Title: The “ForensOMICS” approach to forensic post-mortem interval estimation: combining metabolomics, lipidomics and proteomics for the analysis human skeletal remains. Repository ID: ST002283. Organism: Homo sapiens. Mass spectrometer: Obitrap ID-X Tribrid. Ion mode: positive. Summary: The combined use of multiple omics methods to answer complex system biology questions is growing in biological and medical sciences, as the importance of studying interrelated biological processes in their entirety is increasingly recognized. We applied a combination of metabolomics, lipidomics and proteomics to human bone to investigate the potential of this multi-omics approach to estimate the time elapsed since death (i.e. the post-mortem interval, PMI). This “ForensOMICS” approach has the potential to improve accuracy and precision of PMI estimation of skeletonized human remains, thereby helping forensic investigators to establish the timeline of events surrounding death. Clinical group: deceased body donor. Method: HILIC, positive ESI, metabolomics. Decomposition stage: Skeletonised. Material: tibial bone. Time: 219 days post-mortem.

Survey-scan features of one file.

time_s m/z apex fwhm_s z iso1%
408 592.4178 1.1e5 6 - -
408 754.4727 1.0e5 3 - -
408 563.4301 7.3e4 3 - -
408 524.7074 6.5e4 3 - -
408 156.1125 6.3e4 5 - -
408 837.0880 5.7e4 5 - -
408 562.3413 5.3e4 5 - -
408 494.2317 5.1e4 7 - -
408 624.9551 5.0e4 6 - -
408 392.7483 4.7e4 4 - -
408 762.0494 4.7e4 5 - -
408 585.9450 4.5e4 6 - -
408 114.0658 4.3e4 24 - -
408 951.5853 4.2e4 4 - -
408 592.3893 4.1e4 12 - -
408 245.1600 3.8e4 29 - -
408 805.5724 3.7e4 25 - -
408 783.5606 3.7e4 6 - -
408 785.4922 3.5e4 5 - -
408 789.6103 3.5e4 12 - -
408 740.0358 3.4e4 10 - -
408 582.5917 2.9e4 4 - -
408 584.4712 2.8e4 3 - -
409 563.7355 9.1e4 5 - -
409 474.2897 4.9e4 25 - -
409 673.9967 4.6e4 19 - -
409 844.5843 4.2e4 7 - -
409 716.4366 3.9e4 9 - -
409 469.8615 3.9e4 3 - -
409 910.1217 3.4e4 5 - -
409 735.0209 3.0e4 21 - -
410 877.6625 3.5e4 6 - -
410 199.1071 2.9e4 21 - -
410 154.1082 9.4e4 13 - -
410 155.0809 7.2e4 13 - -
410 401.7632 6.2e4 2 - -
410 636.4445 5.9e4 6 - -
410 466.4092 5.5e4 9 - -
410 102.1273 5.1e4 25 - -
410 741.4647 5.1e4 12 - -
410 629.9708 5.0e4 5 - -
410 578.7452 4.9e4 10 - -
410 423.7757 4.8e4 6 - -
410 221.0913 4.8e4 12 - -
410 232.1283 4.2e4 12 - -
410 757.0337 4.2e4 12 - -
410 627.0993 3.5e4 2 - -
410 651.7880 3.2e4 3 - -
410 298.1850 3.1e4 21 - -
410 490.2845 3.0e4 3 - -
410 149.0705 2.9e4 6 - -
410 597.3789 2.9e4 5 - -
410 651.9839 2.8e4 9 - -
411 173.4621 1.2e5 6 - -
411 111.0548 5.9e4 20 - -
411 583.7429 3.9e4 13 - -
411 641.5373 3.7e4 6 - -
411 887.6063 3.6e4 10 - -
411 186.9556 3.3e4 28 - -
413 240.1515 2.9e4 8 - -
414 140.9951 9.4e4 8 - -
414 588.7213 5.6e4 8 - -
414 223.1170 4.4e4 4 - -
415 141.9581 4.0e4 19 - -
415 479.6428 5.0e4 6 - -
415 392.3730 3.8e4 20 - -
415 578.3680 3.5e4 7 - -
415 408.7890 3.1e4 13 - -
416 800.0566 1.2e5 5 - -
416 880.6117 7.8e4 7 - -
416 638.9710 7.2e4 4 - -
416 178.1431 7.0e4 12 - -
416 815.0753 6.8e4 5 - -
416 541.4168 5.8e4 4 - -
416 924.1374 5.7e4 6 - -
416 695.5079 5.6e4 4 2 76
416 739.5332 5.2e4 7 - -
416 718.0230 4.6e4 6 - -
416 518.3150 4.4e4 6 - -
416 761.5471 4.3e4 9 - -
416 637.1131 4.3e4 16 - -
416 614.4818 4.0e4 18 - -
416 305.3020 3.4e4 3 - -
416 892.5420 3.4e4 23 - -
416 685.5635 3.2e4 19 - -
416 572.9321 3.1e4 7 - -
416 563.4284 3.0e4 13 - -
417 612.4244 6.8e4 6 3 88
417 378.3573 4.6e4 4 - -
417 510.4350 4.2e4 6 - -
417 709.5130 4.0e4 5 - -
417 636.4940 3.9e4 6 - -
417 713.0070 3.9e4 3 - -
417 585.9443 3.8e4 7 - -
417 342.2115 3.3e4 9 - -
417 540.4454 3.1e4 26 - -
417 666.1296 3.1e4 18 3 108
417 651.4822 6.3e4 4 - -
417 330.1648 4.7e4 11 - -
417 668.9816 3.6e4 4 - -
418 721.5046 1.3e5 4 1 42
418 705.0101 1.3e5 3 - -
418 734.5191 1.3e5 4 - -
418 115.0861 9.6e4 13 - -
418 593.0867 7.8e4 3 - -
418 908.0605 7.5e4 6 - -
418 784.0611 6.7e4 4 - -
418 679.4327 6.2e4 2 - -
418 327.1652 5.9e4 6 - -
418 556.3555 5.2e4 3 - -
418 921.6886 5.0e4 4 - -
418 425.3102 4.8e4 39 - -
418 779.0475 4.8e4 6 - -
418 298.1852 4.6e4 2 - -
418 627.4341 4.2e4 8 - -
418 651.4536 3.7e4 9 - -
418 877.6626 3.5e4 7 - -
418 902.6259 3.4e4 20 - -
418 822.5713 3.3e4 12 - -
420 636.4440 6.6e4 3 - -
420 585.4428 6.5e4 3 - -
420 665.7943 4.2e4 6 - -
420 666.9208 4.0e4 6 - -
420 130.1617 3.8e4 4 - -
420 622.4796 3.5e4 5 - -
420 564.0691 3.5e4 6 - -
420 153.0652 2.8e4 3 - -
421 636.7031 3.7e4 18 - -
421 414.3206 3.4e4 40 - -
423 301.8874 6.7e4 9 - -
424 577.3649 1.1e5 7 - -
424 451.7887 9.4e4 6 - -
424 687.6382 7.8e4 7 - -
424 473.7977 4.9e4 6 - -
424 622.3940 4.8e4 4 - -
424 923.6356 4.2e4 5 2 72
424 735.0217 4.0e4 2 - -
424 535.8363 3.8e4 9 - -
424 837.0877 3.7e4 8 - -
424 828.5141 3.6e4 14 - -
424 833.6357 3.5e4 9 - -
424 729.5894 3.3e4 10 - -
424 842.5244 3.2e4 11 - -
424 668.9822 3.2e4 11 - -
424 342.2115 3.1e4 23 - -
424 848.5142 3.1e4 6 - -
424 487.8097 7.1e4 10 - -
424 673.4948 5.6e4 12 - -
424 798.4987 3.2e4 8 - -
424 602.9425 3.0e4 10 - -
424 887.6070 2.8e4 9 2 107
424 646.9684 2.8e4 7 - -
425 304.8848 4.2e4 44 - -
425 142.9906 2.8e4 20 - -
425 184.9848 2.1e5 63 - -
425 139.9873 1.4e5 28 - -
425 134.1170 8.5e4 14 - -
425 186.9803 8.4e4 43 - -
425 522.7732 4.9e4 22 - -
425 161.9690 4.7e4 34 - -
426 490.8180 3.7e4 5 - -
426 740.0356 3.7e4 11 - -
426 886.0494 3.5e4 12 - -
426 666.1291 3.2e4 8 - -
427 508.9929 5.8e4 4 - -
427 718.0226 3.6e4 9 - -
427 370.7349 2.9e4 7 - -
427 754.9729 2.8e4 5 - -
428 118.0969 6.8e4 6 - -
428 196.1437 5.8e4 11 - -
429 451.8135 2.2e5 2 - -
429 587.7373 1.8e5 3 - -
429 488.8212 1.5e5 2 - -
429 638.6980 1.3e5 11 - -
429 430.7928 1.2e5 3 - -
429 468.8149 1.1e5 2 - -
429 510.8254 1.0e5 2 - -
429 519.7759 9.6e4 2 - -
429 568.7152 8.9e4 12 - -
429 527.7138 8.0e4 2 - -
429 478.7738 7.3e4 4 - -
429 588.7211 7.0e4 2 - -
429 280.8669 5.9e4 3 - -
429 538.7975 4.2e4 23 - -
429 585.7420 3.7e4 13 - -
429 217.1058 3.6e4 5 - -
431 118.0970 1.2e5 11 - -
431 611.0514 9.7e4 2 - -
431 568.7341 5.6e4 4 - -
431 583.7431 4.8e4 4 - -
431 494.3180 3.9e4 9 - -
431 572.9318 3.8e4 20 - -
431 746.5296 2.9e4 8 - -
431 702.5024 2.7e4 6 - -
432 664.4164 3.5e4 13 - -
432 607.7617 3.5e4 15 - -
432 437.2349 2.9e4 13 - -
433 173.4620 5.9e4 8 - -
434 321.8931 3.6e4 17 - -
435 519.0411 3.0e4 9 - -
436 593.0867 2.9e4 15 - -
437 379.2484 3.3e4 14 - -
437 511.8279 2.8e4 7 - -
437 651.4823 5.9e4 12 - -
437 761.5475 4.1e4 7 - -
437 236.9378 3.8e4 22 - -
437 551.2523 3.6e4 22 - -
437 673.9967 3.5e4 4 - -
437 186.9556 3.2e4 6 - -
438 141.9580 8.8e4 3 - -
438 329.1485 3.3e4 9 - -
438 480.7853 3.2e4 33 - -
438 535.8372 2.7e4 4 - -
439 173.4596 8.7e4 3 - -
440 142.0857 1.1e5 45 - -
440 189.0685 6.2e4 7 - -
442 141.0766 3.0e4 13 - -
443 141.0653 5.8e4 10 - -
443 549.0599 4.0e4 10 - -
443 173.1027 3.6e4 12 - -
444 741.4646 4.4e4 5 - -
444 793.0624 4.0e4 8 - -
444 680.8017 3.6e4 7 - -
444 708.4427 3.3e4 5 - -
444 785.4895 3.1e4 6 - -
444 924.1372 3.1e4 22 - -
444 159.1235 3.0e4 12 - -
444 474.2897 2.8e4 11 - -
444 539.7166 2.8e4 7 - -
444 776.4846 4.1e4 9 - -
445 154.0969 3.6e4 17 - -
445 437.2349 2.7e4 6 - -
447 215.1382 1.0e5 6 - -
447 553.0189 3.0e4 2 - -
447 554.3918 2.9e4 10 - -
449 685.6473 3.5e4 3 - -
449 636.7779 3.2e4 7 - -
450 198.1229 3.5e4 18 - -
450 740.0353 3.1e4 8 - -
450 784.0618 3.1e4 6 - -
450 723.4585 2.8e4 5 - -
450 592.3886 2.8e4 19 - -
451 607.7626 4.6e4 7 - -
451 471.8114 3.0e4 14 - -
451 866.0940 2.8e4 4 - -
452 593.0866 4.4e4 11 - -
452 594.9449 3.7e4 14 - -
452 783.5606 3.7e4 15 - -
452 754.4729 2.9e4 14 - -
453 713.3118 8.3e4 7 1 51
453 157.1078 4.6e4 12 - -
453 164.1275 4.5e4 14 - -
453 508.9929 3.2e4 10 - -
453 464.6326 3.0e4 10 - -
453 539.3822 3.7e4 17 - -
453 524.7072 3.1e4 22 - -
454 143.9584 8.2e4 14 - -
454 308.8865 7.3e4 5 - -
454 589.7583 4.2e4 13 - -
454 479.6425 3.9e4 4 - -
454 299.8884 3.6e4 10 - -
454 331.0011 3.6e4 5 - -
454 479.7428 3.5e4 26 - -
454 626.3955 3.2e4 3 - -
454 283.8750 2.9e4 7 - -
454 173.4617 2.0e5 3 - -
454 739.5339 4.8e4 20 - -
454 785.4909 3.1e4 4 - -
454 651.4535 2.9e4 5 - -
454 636.7027 2.8e4 6 - -
456 621.7690 7.8e4 2 - -
456 533.8406 5.0e4 9 - -
456 511.8286 4.9e4 6 - -
456 798.4981 4.6e4 7 - -
456 629.9706 4.3e4 16 - -
456 501.3817 4.0e4 9 - -
456 414.3206 3.8e4 13 - -
456 921.6886 3.7e4 3 - -
456 844.5837 3.1e4 6 - -
456 543.3388 3.0e4 5 - -
456 666.4669 2.8e4 10 - -
456 563.7359 2.9e4 16 - -
457 585.4427 3.6e4 32 - -
457 539.0480 3.5e4 20 - -
457 622.3941 3.4e4 7 - -
458 152.0561 1.2e5 14 - -
458 583.0742 2.9e4 7 - -
458 327.1651 2.7e4 6 - -
459 185.1277 2.0e5 10 1 13
459 372.2586 1.9e5 6 1 24
459 778.0436 1.6e5 3 - -
459 328.2318 1.5e5 7 1 14
459 836.0847 1.5e5 5 2 70
459 416.2846 1.4e5 9 1 23
459 460.3107 1.4e5 4 1 22
459 621.8923 1.3e5 2 - -
459 535.9002 1.2e5 5 - -
459 799.5547 1.1e5 13 1 28
459 718.0224 1.1e5 2 - -
459 578.0768 1.1e5 5 - -
459 284.2058 1.0e5 17 - -
459 841.5197 1.0e5 2 1 18
459 822.0692 9.6e4 5 - -
459 666.4199 8.8e4 2 - -
459 876.6589 8.7e4 9 1 58
459 902.1242 8.3e4 5 - -
459 555.8533 8.2e4 2 - -
459 721.5046 8.1e4 10 - -
459 993.7443 8.0e4 5 - -
459 651.9834 7.9e4 2 - -
459 607.4561 7.7e4 5 2 49
459 504.3368 7.3e4 7 - -
459 740.0360 7.2e4 5 - -
459 313.1495 6.9e4 11 - -
459 548.3625 6.6e4 2 - -
459 717.5208 6.4e4 4 - -
459 583.4085 6.3e4 5 - -
459 696.0095 6.0e4 7 - -
459 673.4946 6.0e4 14 - -
459 924.1365 5.9e4 2 - -
459 240.1797 5.9e4 36 - -
459 349.1823 5.8e4 4 - -
459 422.3834 5.7e4 7 - -
459 384.1873 5.7e4 21 - -
459 651.4822 5.6e4 6 - -
459 466.4089 5.4e4 7 - -
459 761.5464 5.4e4 3 2 91
459 629.9705 5.3e4 5 - -
459 553.7228 5.2e4 9 - -
459 640.4018 5.1e4 9 - -
459 784.0609 5.1e4 8 - -
459 393.2091 5.1e4 5 - -
459 864.0353 4.9e4 7 2 68
459 170.1246 4.8e4 5 - -
459 946.1510 4.8e4 10 - -
459 192.1012 4.6e4 6 - -
459 556.4395 4.5e4 7 - -
459 827.5856 4.5e4 4 - -
459 483.8771 4.5e4 6 - -
459 392.3730 4.5e4 4 - -
459 729.5900 4.2e4 14 - -
459 568.7337 4.2e4 9 - -
459 907.5602 4.1e4 2 - -
459 815.0735 4.1e4 9 - -
459 506.3911 4.0e4 23 - -
459 534.3862 4.0e4 16 - -
459 408.3677 4.0e4 10 - -
459 510.4351 4.0e4 6 - -
459 965.7138 3.7e4 6 - -
459 563.4290 3.7e4 10 - -
459 828.5138 3.6e4 12 - -
459 636.4432 3.6e4 3 3 124
459 342.2115 3.5e4 33 - -
459 636.4139 3.4e4 9 - -
459 709.5135 3.4e4 16 - -
459 614.4817 3.1e4 29 - -
459 386.2381 3.1e4 29 - -
459 212.1552 2.9e4 16 - -
459 585.9442 2.9e4 8 - -
460 210.1230 6.3e4 10 - -
460 553.0189 4.9e4 18 - -
460 157.0965 3.5e4 9 - -
460 327.3805 3.1e4 10 - -
461 306.8910 1.1e5 35 - -
461 281.9036 3.2e4 26 - -
461 114.0908 2.9e4 2 - -
461 173.4616 1.1e5 3 - -
461 622.1026 6.3e4 2 - -
461 572.2309 5.9e4 6 - -
461 430.2638 5.6e4 5 - -
461 806.0745 4.4e4 7 - -
461 673.9963 3.8e4 6 - -
461 519.0403 3.6e4 4 - -
461 820.5104 3.6e4 17 - -
461 637.1128 3.5e4 8 - -
461 289.2364 3.4e4 29 - -
461 789.6099 3.4e4 6 - -
461 597.7492 3.3e4 11 - -
461 886.0484 3.3e4 7 - -
461 554.3916 3.0e4 10 - -
461 540.4454 2.9e4 33 - -
461 377.3257 2.9e4 16 - -
461 783.5598 2.8e4 17 - -
461 612.4243 2.8e4 10 3 94
461 298.1851 2.8e4 38 - -
462 592.3884 2.8e4 20 - -
463 464.3722 2.8e4 5 - -
464 277.2153 3.0e4 18 - -
464 141.9581 1.2e5 2 - -
464 182.9845 5.9e4 9 - -
464 174.9561 5.5e4 4 - -
465 708.5093 7.0e4 17 - -
465 469.3598 5.2e4 2 - -
465 437.2348 4.4e4 15 - -
465 593.0868 3.1e4 17 - -
465 402.2327 2.9e4 12 - -
466 173.4587 7.1e4 2 - -
466 218.1128 4.5e4 5 - -
466 305.1561 3.6e4 18 - -
468 127.0722 5.0e4 6 - -
